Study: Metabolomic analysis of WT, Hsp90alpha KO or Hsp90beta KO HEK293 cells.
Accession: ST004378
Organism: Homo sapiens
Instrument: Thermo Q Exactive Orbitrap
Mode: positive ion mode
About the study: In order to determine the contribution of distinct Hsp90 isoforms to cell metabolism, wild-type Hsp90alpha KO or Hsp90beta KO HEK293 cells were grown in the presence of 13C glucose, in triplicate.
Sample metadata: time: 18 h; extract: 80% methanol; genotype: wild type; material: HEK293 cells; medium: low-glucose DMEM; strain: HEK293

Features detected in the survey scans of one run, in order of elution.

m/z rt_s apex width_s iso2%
108.057 743 2.8e4 21 -
329.075 744 2.0e5 15 -
353.920 744 1.5e5 35 -
245.056 744 9.0e4 56 -
327.069 744 6.1e4 13 -
400.900 744 4.6e4 32 -
514.836 744 4.4e4 35 -
149.037 744 4.1e4 13 -
686.845 744 3.9e4 22 -
98.060 744 3.7e4 328 -
88.039 744 2.9e4 12 -
112.050 745 8.8e4 39 -
346.041 745 4.5e4 17 -
476.827 745 2.9e4 22 -
145.049 745 2.8e4 12 -
395.877 746 2.7e4 18 -
328.072 746 2.7e4 10 -
653.786 748 5.6e4 26 -
213.160 748 2.7e4 310 -
200.032 749 9.5e4 16 -
266.073 749 9.1e4 16 -
573.820 749 6.0e4 25 -
658.741 749 5.5e4 30 -
451.167 749 4.9e4 18 -
262.139 749 4.4e4 17 -
269.072 749 3.3e4 15 -
249.046 750 2.8e5 21 -
243.026 750 2.0e5 21 -
492.008 750 8.6e4 20 -
260.053 750 7.1e4 15 -
551.901 750 5.9e4 28 -
357.933 750 4.8e4 51 -
208.072 750 3.6e4 17 -
246.036 750 3.5e4 21 -
206.066 750 3.2e4 26 -
556.793 750 3.1e4 22 -
418.864 750 2.9e4 16 -
248.043 750 2.7e4 16 -
203.150 751 2.6e5 25 -
333.086 751 5.4e4 64 -
290.145 751 5.3e4 15 -
578.775 751 4.5e4 35 -
121.069 751 3.0e4 45 -
184.066 753 3.1e4 6 -
278.063 754 6.4e4 25 -
115.049 754 3.6e4 15 -
355.091 754 3.3e4 22 -
284.083 755 7.6e4 25 -
322.070 756 5.0e4 47 -
182.081 756 4.0e4 59 -
184.066 758 3.1e4 11 -
212.035 758 3.1e4 5 -
128.071 759 1.5e5 372 -
430.861 759 9.1e4 52 -
283.019 759 9.0e4 22 -
531.864 759 5.2e4 40 -
528.838 759 4.1e4 50 -
130.164 759 3.8e4 50 -
439.842 759 3.4e4 37 -
267.057 760 2.2e5 19 -
261.037 760 1.1e5 20 -
560.949 760 4.0e4 21 -
289.039 761 1.6e5 24 -
358.876 761 7.8e4 42 -
265.056 763 1.5e5 30 -
414.884 763 8.5e4 52 -
145.097 763 7.5e4 75 -
223.019 763 3.8e4 11 -
161.993 763 3.4e4 39 -
297.087 763 2.9e4 10 -
182.092 763 2.8e4 20 -
460.824 764 1.4e5 37 -
278.054 764 7.1e4 13 -
239.139 764 7.0e4 327 -
276.047 764 4.4e4 14 -
342.117 764 4.1e4 16 -
279.057 764 3.2e4 15 -
280.060 765 1.3e5 15 -
226.029 765 8.1e4 15 -
250.038 765 6.6e4 35 -
244.039 765 5.0e4 13 -
323.078 765 4.1e4 34 -
242.032 765 2.7e4 13 -
277.050 766 7.2e4 18 -
224.022 766 5.4e4 14 -
275.043 766 4.3e4 15 -
318.046 766 4.1e4 14 -
120.966 766 3.6e4 40 -
320.053 768 8.3e4 15 -
218.943 768 8.1e4 42 -
315.097 768 3.1e4 11 -
298.071 768 2.9e4 13 -
142.948 769 3.5e5 34 -
240.925 769 1.6e5 33 -
206.055 769 1.0e5 30 -
126.022 769 8.3e4 58 -
373.154 769 5.0e4 19 -
409.138 769 4.2e4 16 -
315.036 769 2.7e4 8 -
317.043 770 4.1e4 15 -
